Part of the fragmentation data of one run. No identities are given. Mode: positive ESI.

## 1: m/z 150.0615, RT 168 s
(77.0369 : 338)
(89.0561 : 163)
(105.0335 : 1000)
(106.0360 : 213)
(132.0029 : 96)
(132.9356 : 146)
(140.0455 : 142)
(140.0703 : 154)
(140.9586 : 108)
(150.0617 : 929)

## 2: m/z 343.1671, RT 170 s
(105.0342 : 314)
(117.0168 : 44)
(163.0752 : 1000)
(164.0792 : 120)
(177.0074 : 33)
(198.0161 : 33)
(221.1498 : 36)
(231.1002 : 33)
(294.9280 : 34)
(320.0335 : 34)

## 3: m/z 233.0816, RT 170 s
(77.0397 : 45)
(105.0339 : 243)
(139.1125 : 41)
(149.0112 : 43)
(188.1087 : 64)
(197.9362 : 48)
(204.1434 : 41)
(207.0619 : 53)
(217.1062 : 116)
(233.0781 : 1000)

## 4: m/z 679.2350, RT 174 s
(324.7634 : 56)
(337.1083 : 384)
(338.1054 : 112)
(365.1348 : 1000)
(366.1398 : 198)
(369.1694 : 60)
(526.4384 : 65)
(597.9423 : 93)
(599.9384 : 59)
(639.9975 : 72)

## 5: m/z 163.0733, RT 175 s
(91.0533 : 52)
(105.0335 : 821)
(123.0455 : 62)
(132.9657 : 107)
(139.9819 : 107)
(149.0403 : 62)
(149.0641 : 65)
(163.0741 : 1000)

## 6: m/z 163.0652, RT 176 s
(80.9426 : 129)
(91.0541 : 139)
(95.0501 : 124)
(105.0312 : 1000)
(115.0365 : 144)
(121.9714 : 129)
(132.0448 : 77)
(139.9740 : 115)
(141.0485 : 96)
(148.0531 : 139)

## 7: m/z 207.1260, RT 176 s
(83.0588 : 110)
(99.0047 : 107)
(105.0338 : 137)
(124.0873 : 309)
(143.9935 : 179)
(163.0317 : 113)
(165.1159 : 636)
(166.1133 : 161)
(193.1267 : 124)
(207.1242 : 1000)

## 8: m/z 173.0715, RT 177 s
(84.9579 : 610)
(116.0528 : 512)
(118.0669 : 414)
(121.9734 : 512)
(122.0134 : 707)
(136.0510 : 1000)
(149.9439 : 488)
(157.0851 : 463)

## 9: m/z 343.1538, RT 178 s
(105.0315 : 303)
(106.0373 : 59)
(133.0911 : 31)
(162.9384 : 37)
(163.0338 : 33)
(163.0752 : 1000)
(164.0788 : 142)
(183.0369 : 47)
(245.0700 : 43)
(341.2576 : 49)

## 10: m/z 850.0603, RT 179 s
(245.9341 : 70)
(246.9237 : 55)
(248.9109 : 49)
(248.9309 : 45)
(341.7983 : 39)
(451.9454 : 49)
(563.9689 : 52)
(675.9779 : 84)
(808.0011 : 1000)
(809.0089 : 211)

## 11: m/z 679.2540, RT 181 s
(268.9247 : 52)
(306.8834 : 46)
(337.1074 : 620)
(338.1002 : 101)
(342.9213 : 55)
(365.1381 : 1000)
(366.1380 : 209)
(408.1604 : 47)
(485.9289 : 59)
(597.9438 : 52)

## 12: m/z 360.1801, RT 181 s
(105.0338 : 195)
(157.1002 : 21)
(163.0750 : 1000)
(164.0803 : 192)
(215.0146 : 21)
(231.0880 : 24)

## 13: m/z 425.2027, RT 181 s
(180.9904 : 1000)
(282.0075 : 562)
(294.9487 : 422)
(320.9405 : 406)
(331.2159 : 672)
(365.2042 : 843)
(366.2000 : 687)
(385.9326 : 516)
(392.0931 : 640)
(410.7769 : 406)

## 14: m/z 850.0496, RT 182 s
(245.9368 : 50)
(451.9553 : 64)
(543.9587 : 55)
(563.9661 : 111)
(583.9774 : 49)
(675.9871 : 74)
(711.1513 : 80)
(807.9122 : 44)
(807.9978 : 1000)
(809.0052 : 177)

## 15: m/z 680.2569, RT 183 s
(337.1032 : 806)
(365.1341 : 1000)
(366.1348 : 170)
(391.0908 : 58)
(424.9654 : 95)
(597.9298 : 80)
(599.9417 : 62)
(637.5306 : 58)
(650.2420 : 58)
(661.0206 : 64)

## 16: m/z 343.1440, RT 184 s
(95.0812 : 26)
(105.0091 : 29)
(105.0340 : 299)
(128.9659 : 35)
(163.0751 : 1000)
(164.0787 : 152)
(167.0118 : 30)
(169.1287 : 27)
(278.9252 : 30)
(341.1314 : 46)

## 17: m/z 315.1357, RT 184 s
(105.0352 : 103)
(149.0595 : 1000)
(150.0618 : 188)

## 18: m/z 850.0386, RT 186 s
(83.0218 : 71)
(299.9279 : 71)
(359.9433 : 70)
(431.9480 : 127)
(451.9530 : 65)
(543.9634 : 84)
(635.9588 : 68)
(675.9841 : 130)
(807.9967 : 1000)
(808.9979 : 87)

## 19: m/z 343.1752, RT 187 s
(98.0597 : 28)
(105.0332 : 279)
(163.0755 : 1000)
(164.0793 : 122)
(217.0013 : 26)
(223.0375 : 37)
(223.9409 : 32)
(246.0258 : 26)
(283.0154 : 33)
(340.1215 : 27)

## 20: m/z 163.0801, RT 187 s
(105.0341 : 443)
(113.9613 : 55)
(117.9391 : 62)
(128.0532 : 57)
(137.0600 : 69)
(139.9805 : 62)
(149.9802 : 71)
(160.0477 : 57)
(160.1199 : 80)
(163.0774 : 1000)

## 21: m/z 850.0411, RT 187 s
(175.9921 : 52)
(319.9343 : 45)
(543.9511 : 72)
(675.9747 : 74)
(676.9614 : 37)
(807.0919 : 35)
(807.8611 : 36)
(808.0017 : 1000)
(809.0195 : 110)
(850.0471 : 361)

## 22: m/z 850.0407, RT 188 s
(320.9169 : 48)
(431.9434 : 85)
(471.9636 : 63)
(543.9643 : 114)
(563.9638 : 55)
(655.9595 : 85)
(675.9798 : 185)
(807.9990 : 1000)
(808.9991 : 162)
(850.0453 : 375)

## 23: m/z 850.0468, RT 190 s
(227.9359 : 43)
(319.9395 : 70)
(370.9734 : 38)
(563.9794 : 34)
(608.7357 : 34)
(655.9619 : 55)
(807.9995 : 1000)
(809.0048 : 116)
(810.0016 : 47)
(850.0461 : 231)

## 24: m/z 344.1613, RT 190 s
(91.0497 : 37)
(105.0346 : 191)
(163.0754 : 1000)
(164.0801 : 120)
(199.0699 : 42)
(212.0152 : 34)
(224.0374 : 43)
(277.9198 : 35)
(279.9505 : 31)
(327.2161 : 35)

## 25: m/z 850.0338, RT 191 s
(245.9338 : 59)
(299.9242 : 58)
(319.9343 : 83)
(543.9295 : 51)
(655.8033 : 70)
(675.9717 : 134)
(684.1553 : 51)
(808.0006 : 1000)
(808.9904 : 190)
(850.0428 : 271)

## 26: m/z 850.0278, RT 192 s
(319.1526 : 74)
(391.9358 : 58)
(563.9548 : 53)
(655.9655 : 63)
(675.9756 : 139)
(807.8613 : 70)
(808.0049 : 1000)
(809.0010 : 236)
(810.0201 : 89)
(811.0156 : 51)

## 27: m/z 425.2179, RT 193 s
(124.9361 : 131)
(126.0964 : 121)
(173.0773 : 121)
(180.9870 : 145)
(364.1120 : 114)
(365.1349 : 114)
(365.1987 : 128)
(366.2029 : 114)
(423.1948 : 114)
(425.2155 : 1000)

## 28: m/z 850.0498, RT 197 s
(175.9921 : 42)
(245.9394 : 42)
(359.9609 : 49)
(449.9591 : 40)
(563.9740 : 59)
(675.9814 : 89)
(807.9279 : 73)
(808.0002 : 1000)
(809.0129 : 157)
(850.0535 : 193)

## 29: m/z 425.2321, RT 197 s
(163.0820 : 353)
(166.0831 : 318)
(203.9983 : 306)
(267.1248 : 306)
(308.0587 : 318)
(349.1310 : 282)
(365.2005 : 1000)
(379.0904 : 400)
(381.1039 : 365)
(408.3648 : 494)

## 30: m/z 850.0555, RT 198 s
(274.9117 : 31)
(319.9512 : 43)
(523.9497 : 43)
(543.9507 : 38)
(563.9760 : 50)
(655.9683 : 46)
(675.9772 : 96)
(808.0010 : 1000)
(809.0081 : 143)
(850.0455 : 292)

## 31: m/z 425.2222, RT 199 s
(105.0352 : 59)
(177.0247 : 55)
(180.9930 : 88)
(219.0566 : 76)
(281.1389 : 65)
(311.0025 : 55)
(318.9893 : 55)
(328.9254 : 63)
(365.1977 : 115)
(425.2172 : 1000)

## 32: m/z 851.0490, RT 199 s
(227.9366 : 53)
(243.9426 : 59)
(245.9402 : 57)
(293.1768 : 38)
(563.9722 : 71)
(655.9801 : 55)
(675.9870 : 93)
(807.9264 : 104)
(807.9996 : 1000)
(809.0056 : 137)

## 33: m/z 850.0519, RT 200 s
(175.9920 : 70)
(194.9953 : 53)
(250.9165 : 68)
(329.1016 : 56)
(543.9620 : 50)
(675.9737 : 159)
(693.9915 : 68)
(807.9950 : 1000)
(808.9934 : 155)
(810.0016 : 51)

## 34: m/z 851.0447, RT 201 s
(276.9147 : 42)
(293.0094 : 39)
(339.9449 : 48)
(451.9471 : 38)
(563.9769 : 52)
(675.9799 : 78)
(765.9565 : 42)
(808.0030 : 1000)
(808.9935 : 108)
(851.0477 : 64)

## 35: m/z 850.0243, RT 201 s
(236.9611 : 43)
(245.9383 : 65)
(302.9292 : 38)
(431.9521 : 39)
(543.9537 : 45)
(563.9717 : 47)
(675.9789 : 65)
(808.0002 : 1000)
(808.9948 : 223)
(810.0146 : 57)

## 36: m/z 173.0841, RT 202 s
(95.0890 : 698)
(113.9870 : 339)
(116.0529 : 528)
(122.0180 : 547)
(129.9967 : 490)
(132.0012 : 396)
(133.0759 : 453)
(149.0136 : 1000)
(149.9450 : 698)
(150.0166 : 490)

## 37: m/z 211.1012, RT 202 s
(105.0323 : 537)
(124.0885 : 68)
(139.0371 : 76)
(149.0600 : 1000)
(150.0608 : 175)
(156.0198 : 68)
(179.0039 : 63)
(180.9413 : 59)
(190.0473 : 76)
(193.1438 : 65)

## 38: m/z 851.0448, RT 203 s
(236.9587 : 53)
(359.9484 : 46)
(563.9788 : 68)
(671.6463 : 50)
(675.9829 : 66)
(808.0001 : 1000)
(808.9382 : 90)
(809.0125 : 300)
(809.9524 : 54)
(851.0461 : 116)

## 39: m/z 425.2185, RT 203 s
(98.0575 : 54)
(261.8494 : 56)
(267.2172 : 50)
(284.2112 : 63)
(308.1314 : 88)
(309.1415 : 52)
(330.2067 : 52)
(331.2231 : 75)
(365.1967 : 208)
(425.2176 : 1000)

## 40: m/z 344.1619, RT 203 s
(105.0327 : 270)
(153.0904 : 32)
(156.9698 : 31)
(161.0417 : 29)
(163.0757 : 1000)
(164.0801 : 132)
(187.9933 : 31)
(191.0782 : 28)
(301.1510 : 32)
(326.9318 : 34)

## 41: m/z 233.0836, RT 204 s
(105.0329 : 218)
(125.9246 : 59)
(154.9417 : 49)
(162.0507 : 59)
(182.9691 : 50)
(185.0437 : 74)
(197.9491 : 67)
(212.0475 : 52)
(215.0275 : 58)
(233.0804 : 1000)

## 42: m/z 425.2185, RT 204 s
(173.0065 : 60)
(180.9931 : 138)
(192.8851 : 48)
(201.1256 : 82)
(211.0056 : 55)
(215.0628 : 58)
(247.1990 : 48)
(369.1447 : 75)
(423.2404 : 49)
(425.2166 : 1000)

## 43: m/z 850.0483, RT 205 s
(232.9239 : 85)
(248.9214 : 69)
(299.9262 : 71)
(319.9340 : 74)
(563.9703 : 63)
(675.9764 : 227)
(693.9905 : 60)
(808.0001 : 1000)
(809.0022 : 300)
(850.0372 : 155)

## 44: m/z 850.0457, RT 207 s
(232.9191 : 46)
(245.9386 : 73)
(246.9228 : 41)
(543.9593 : 93)
(675.9796 : 113)
(795.9485 : 51)
(808.0040 : 1000)
(809.0018 : 136)
(810.0051 : 44)
(850.0555 : 350)

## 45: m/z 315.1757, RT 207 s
(105.0328 : 115)
(149.0603 : 1000)
(150.0640 : 101)
(315.1759 : 73)

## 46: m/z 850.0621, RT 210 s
(299.9291 : 64)
(319.9304 : 49)
(411.9403 : 51)
(543.9603 : 57)
(675.9897 : 57)
(808.0012 : 1000)
(808.0749 : 75)
(808.9957 : 274)
(810.0128 : 66)
(850.0497 : 310)

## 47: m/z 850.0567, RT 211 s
(245.9337 : 35)
(339.9344 : 51)
(543.9612 : 64)
(563.9669 : 36)
(675.9757 : 150)
(694.0026 : 37)
(807.9999 : 1000)
(808.9177 : 47)
(809.0130 : 242)
(850.0577 : 178)

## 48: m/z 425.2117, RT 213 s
(162.9778 : 85)
(163.0802 : 68)
(180.9919 : 120)
(207.0625 : 71)
(267.1183 : 76)
(277.1027 : 76)
(365.1946 : 132)
(409.9861 : 71)
(415.0276 : 81)
(425.2151 : 1000)

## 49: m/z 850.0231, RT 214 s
(245.9402 : 47)
(431.9523 : 58)
(543.9564 : 41)
(583.9769 : 42)
(655.9737 : 48)
(675.9912 : 83)
(694.0075 : 49)
(807.9998 : 1000)
(808.9963 : 144)
(810.0151 : 47)

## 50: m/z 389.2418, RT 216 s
(79.0199 : 132)
(149.0220 : 132)
(213.0040 : 146)
(226.0235 : 156)
(228.9782 : 141)
(241.0888 : 146)
(269.2075 : 185)
(329.0906 : 137)
(342.1106 : 141)
(387.2401 : 1000)

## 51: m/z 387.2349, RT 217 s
(113.0644 : 153)
(126.0614 : 120)
(163.1036 : 104)
(169.9730 : 107)
(233.0608 : 107)
(242.9709 : 94)
(294.0006 : 153)
(358.0365 : 120)
(364.1187 : 104)
(387.2372 : 1000)

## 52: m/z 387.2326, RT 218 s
(105.0261 : 87)
(158.0521 : 82)
(174.0301 : 76)
(213.1501 : 71)
(233.0908 : 73)
(237.9491 : 80)
(290.9909 : 76)
(375.7299 : 82)
(385.2313 : 251)
(387.2347 : 1000)

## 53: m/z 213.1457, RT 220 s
(95.0860 : 106)
(109.1007 : 80)
(125.9839 : 106)
(137.0043 : 100)
(149.0679 : 96)
(170.9272 : 110)
(188.9252 : 96)
(196.1234 : 140)
(197.0229 : 103)
(213.1464 : 1000)

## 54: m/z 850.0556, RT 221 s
(123.0817 : 80)
(245.9412 : 74)
(451.9482 : 78)
(576.7596 : 68)
(675.9881 : 80)
(808.0027 : 1000)
(809.0099 : 197)
(810.0099 : 76)
(847.0393 : 72)
(850.0485 : 575)

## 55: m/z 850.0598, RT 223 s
(245.9335 : 58)
(340.8867 : 42)
(385.1925 : 42)
(431.9469 : 43)
(454.7339 : 41)
(471.9617 : 49)
(675.9784 : 72)
(742.1011 : 46)
(808.0013 : 1000)
(808.9951 : 118)

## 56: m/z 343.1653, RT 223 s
(105.0329 : 135)
(106.0353 : 25)
(112.0694 : 20)
(125.0218 : 26)
(163.0751 : 1000)
(164.0802 : 135)
(265.9884 : 23)
(287.0367 : 24)
(299.9391 : 23)
(341.2558 : 23)

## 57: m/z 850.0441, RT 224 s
(167.9430 : 45)
(339.9415 : 36)
(359.9416 : 42)
(515.8651 : 35)
(563.9639 : 77)
(675.9343 : 55)
(675.9865 : 89)
(808.0016 : 1000)
(809.0023 : 142)
(850.0453 : 410)

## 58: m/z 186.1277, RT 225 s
(75.0258 : 88)
(79.0194 : 144)
(127.0951 : 238)
(129.0763 : 97)
(145.1053 : 251)
(150.0679 : 110)
(163.1151 : 1000)
(164.1147 : 176)
(181.1257 : 213)
(186.1312 : 351)

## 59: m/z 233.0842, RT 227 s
(105.0303 : 827)
(106.0351 : 481)
(163.0847 : 884)
(168.9272 : 538)
(179.0049 : 1000)
(188.9717 : 961)
(197.0166 : 942)
(197.0738 : 500)
(198.0155 : 884)
(209.0649 : 577)

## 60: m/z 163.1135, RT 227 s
(98.0151 : 155)
(105.0324 : 1000)
(128.0547 : 127)
(135.0481 : 131)
(137.0580 : 218)
(142.0144 : 123)
(142.0499 : 210)
(151.0692 : 246)
(153.0700 : 131)
(163.1142 : 306)

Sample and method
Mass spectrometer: maXis
Run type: blank
Project: Danone fermentation study
